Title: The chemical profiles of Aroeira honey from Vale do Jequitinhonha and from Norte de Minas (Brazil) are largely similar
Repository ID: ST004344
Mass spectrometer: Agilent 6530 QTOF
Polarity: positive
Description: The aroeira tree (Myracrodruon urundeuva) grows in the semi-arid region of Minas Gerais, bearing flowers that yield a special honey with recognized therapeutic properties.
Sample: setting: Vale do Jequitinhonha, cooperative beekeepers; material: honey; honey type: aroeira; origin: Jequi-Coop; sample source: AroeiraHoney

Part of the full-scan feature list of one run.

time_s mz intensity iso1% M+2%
477 121.064 2.3e4 10 -
477 105.070 1.6e4 - -
477 119.072 8.1e3 - -
477 123.080 7.5e3 13 -
477 118.042 6.5e3 - -
477 103.054 6.4e3 - -
478 118.065 2.1e4 - -
478 360.107 6.3e3 21 -
478 240.061 4.9e3 18 -
482 529.154 1.2e4 32 7
482 106.065 6.9e3 - -
482 272.093 4.9e3 18 -
483 223.133 1.2e4 - -
483 263.126 7.4e3 21 -
483 153.091 7.3e3 13 -
484 469.132 2.1e4 23 7
486 367.100 1.0e4 19 -
486 132.045 5.5e3 - -
488 338.197 7.5e3 30 -
492 245.099 5.2e3 - -
493 137.096 5.4e3 - -
493 125.096 5.3e3 14 -
493 111.044 5.2e3 - -
493 139.112 2.2e4 10 -
493 167.107 2.2e4 13 -
493 207.099 1.4e4 16 -
493 121.101 1.1e4 - -
493 149.096 4.8e3 - -
494 107.084 5.0e3 - -
494 389.177 5.2e3 21 -
495 349.140 4.4e4 21 4
495 367.150 4.3e4 22 4
497 299.103 2.6e4 21 -
497 229.097 4.9e3 - -
498 190.122 3.9e4 12 -
498 236.128 2.6e4 16 -
498 191.125 5.3e3 - -
499 323.160 2.1e4 22 -
501 265.109 5.7e3 20 -
501 232.133 4.9e3 21 -
505 305.155 2.9e4 - -
506 227.125 8.5e3 15 -
508 121.051 9.3e3 - -
508 371.168 6.9e3 - -
509 319.130 2.3e4 17 -
509 317.114 1.5e4 20 -
511 299.103 1.5e4 18 -
512 331.130 6.9e3 - -
515 144.081 1.4e5 10 -
515 132.081 4.8e4 10 -
515 130.065 1.8e4 17 -
515 142.065 1.4e4 - -
515 345.145 8.0e3 25 -
515 115.054 7.2e3 - -
515 160.076 6.3e3 19 -
515 190.123 5.8e3 12 -
515 188.071 5.2e5 12 1
515 146.060 1.4e5 10 1
515 159.092 5.3e4 13 -
515 118.065 4.4e4 11 -
515 170.060 2.8e4 14 -
515 143.073 2.6e4 - -
515 205.098 1.1e4 18 -
515 117.059 7.8e3 - -
515 243.045 6.7e3 - -
515 249.061 5.8e3 13 -
517 120.081 1.1e4 12 -
518 369.152 1.3e4 18 -
518 227.126 7.9e3 - -
518 317.114 1.7e4 22 -
519 384.155 5.0e3 30 -
519 331.130 8.9e3 24 -
522 275.147 5.7e3 - -
524 259.108 6.3e3 - -
525 289.119 1.1e5 17 3
527 293.099 8.4e3 - -
530 227.125 4.6e4 11 -
530 371.168 2.6e4 18 -
530 425.149 5.8e3 30 -
531 170.031 9.0e3 23 -
531 188.986 8.4e3 - -
532 165.055 6.4e4 12 -
532 585.128 2.8e4 34 8
532 385.060 2.0e4 23 6
532 567.117 8.7e3 25 -
532 144.996 7.7e3 - -
532 607.111 5.4e3 28 -
532 137.060 1.2e5 8 1
532 109.065 7.4e4 9 1
532 249.007 2.1e4 14 -
532 187.037 1.7e4 15 8
532 221.012 1.3e4 - -
532 184.028 1.2e4 21 -
532 102.005 1.2e4 - -
532 413.267 8.3e3 28 -
532 233.030 8.1e3 - -
532 236.984 5.3e3 - -
532 159.041 5.3e3 - -
532 121.063 5.0e3 - -
533 227.029 1.4e4 12 -
